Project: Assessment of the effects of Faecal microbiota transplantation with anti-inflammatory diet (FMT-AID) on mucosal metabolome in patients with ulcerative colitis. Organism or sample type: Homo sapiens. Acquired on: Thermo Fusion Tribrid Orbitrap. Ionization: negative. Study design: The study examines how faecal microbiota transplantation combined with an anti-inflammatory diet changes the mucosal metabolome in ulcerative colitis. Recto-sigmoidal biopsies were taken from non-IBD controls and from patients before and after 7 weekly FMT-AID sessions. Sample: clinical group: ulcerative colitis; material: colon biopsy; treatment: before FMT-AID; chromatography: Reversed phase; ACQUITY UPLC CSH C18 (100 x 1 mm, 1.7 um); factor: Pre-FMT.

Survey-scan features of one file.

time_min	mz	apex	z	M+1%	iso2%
0.97	194.9519	2.6e4	-	-	-
0.97	318.0945	2.6e4	-	-	-
0.97	303.8167	2.4e4	-	-	-
0.97	156.8657	2.3e4	-	-	-
0.97	396.8875	2.3e4	-	-	-
0.97	861.1699	2.2e4	-	-	-
0.97	254.9024	2.1e4	-	-	-
0.97	236.0236	2.1e4	-	-	-
0.97	365.8169	2.0e4	-	-	-
0.97	80.9666	1.7e4	-	-	-
0.97	273.0384	1.6e4	-	-	-
0.97	199.8737	1.6e4	-	-	-
0.97	151.8741	1.5e4	-	-	-
0.97	145.9235	1.3e4	-	-	-
0.97	168.9908	1.3e4	-	-	-
0.97	255.8162	1.2e4	-	-	-
0.99	331.9479	9.3e4	-	-	-
0.99	116.9513	8.7e4	-	-	-
0.99	275.0218	8.4e4	-	-	-
0.99	190.9730	7.6e4	-	-	-
0.99	71.0137	7.1e4	-	-	-
0.99	221.9025	7.1e4	-	-	-
0.99	350.9501	6.7e4	-	-	-
0.99	289.0179	5.0e4	-	-	-
0.99	232.9396	4.0e4	-	-	-
0.99	393.0442	2.9e4	-	-	-
0.99	214.9963	2.9e4	-	-	-
0.99	207.8115	2.8e4	-	-	-
0.99	442.1205	2.5e4	-	-	-
0.99	175.0361	2.3e4	-	-	-
0.99	211.8056	1.7e4	-	-	-
0.99	328.0622	1.2e4	-	-	-
1.02	293.8560	6.1e4	-	-	-
1.02	304.1153	6.1e4	-	-	-
1.02	295.8530	5.9e4	-	-	-
1.02	247.0937	5.2e4	-	-	-
1.02	244.0229	4.8e4	-	-	-
1.02	245.8104	4.2e4	-	-	-
1.02	192.9700	2.6e4	-	-	-
1.02	223.8996	2.4e4	-	-	-
1.02	301.0525	2.4e4	-	-	-
1.02	261.8735	1.6e4	-	-	-
1.05	376.1016	7.8e4	-	-	-
1.05	116.0716	7.0e4	-	-	-
1.05	116.0352	6.5e4	-	-	-
1.05	229.0832	5.7e4	-	-	-
1.05	132.9971	4.5e4	-	-	-
1.05	359.0488	4.1e4	-	-	-
1.05	303.1311	3.8e4	-	-	-
1.05	361.0909	3.5e4	-	-	-
1.05	211.0014	2.1e4	-	-	-
1.05	243.0988	2.0e4	-	-	-
1.08	125.0010	7.5e4	-	-	-
1.08	169.0142	3.7e4	-	-	-
1.08	250.0124	3.1e4	-	-	-
1.08	448.0866	2.7e4	-	-	-
1.08	126.9981	2.5e4	-	-	-
1.08	146.9618	1.1e4	-	-	-
1.08	195.0431	1.0e4	-	-	-
1.11	231.0319	5.0e4	-	-	-
1.11	164.8393	2.4e4	-	-	-
1.11	243.0277	2.1e4	-	-	-
1.11	197.8012	1.7e4	-	-	-
1.11	242.0154	1.0e4	-	-	-
1.11	230.0356	1.0e4	-	-	-
1.14	294.9991	7.8e4	-	-	-
1.14	297.0148	6.9e4	-	-	-
1.14	287.9582	6.6e4	-	-	-
1.14	211.0492	4.2e4	-	-	-
1.14	208.8670	3.0e4	-	-	-
1.14	133.0316	2.4e4	-	-	-
1.14	136.8928	2.2e4	-	-	-
1.14	197.8398	1.7e4	-	-	-
1.14	188.8660	1.4e4	-	-	-
1.14	286.8433	1.2e4	-	-	-
1.14	82.9789	1.1e4	-	-	-
1.14	434.8645	1.1e4	-	-	-
1.17	300.0398	7.5e4	-	-	-
1.17	223.8316	7.1e4	-	-	-
1.17	249.0033	6.3e4	-	-	-
1.17	152.9958	3.4e4	-	-	-
1.17	336.8876	2.9e4	-	-	-
1.17	275.8896	2.6e4	-	-	-
1.17	144.0302	1.2e4	-	-	-
1.17	283.8349	1.1e4	-	-	-
1.17	314.8965	1.1e4	-	-	-
1.20	208.9833	4.4e4	-	-	-
1.20	316.9813	2.2e4	-	-	-
1.20	90.9940	2.0e4	-	-	-
1.20	260.9252	2.0e4	-	-	-
1.20	224.8428	1.7e4	-	-	-
1.20	169.8994	1.7e4	-	-	-
1.20	272.0002	1.5e4	-	-	-
1.20	378.9816	1.5e4	-	-	-
1.20	270.9540	1.4e4	-	-	-
1.20	151.8741	1.1e4	-	-	-
1.23	125.8731	5.8e4	-	-	-
1.23	157.8628	4.2e4	-	-	-
1.23	200.9335	3.8e4	-	-	-
1.23	211.8940	2.2e4	-	-	-
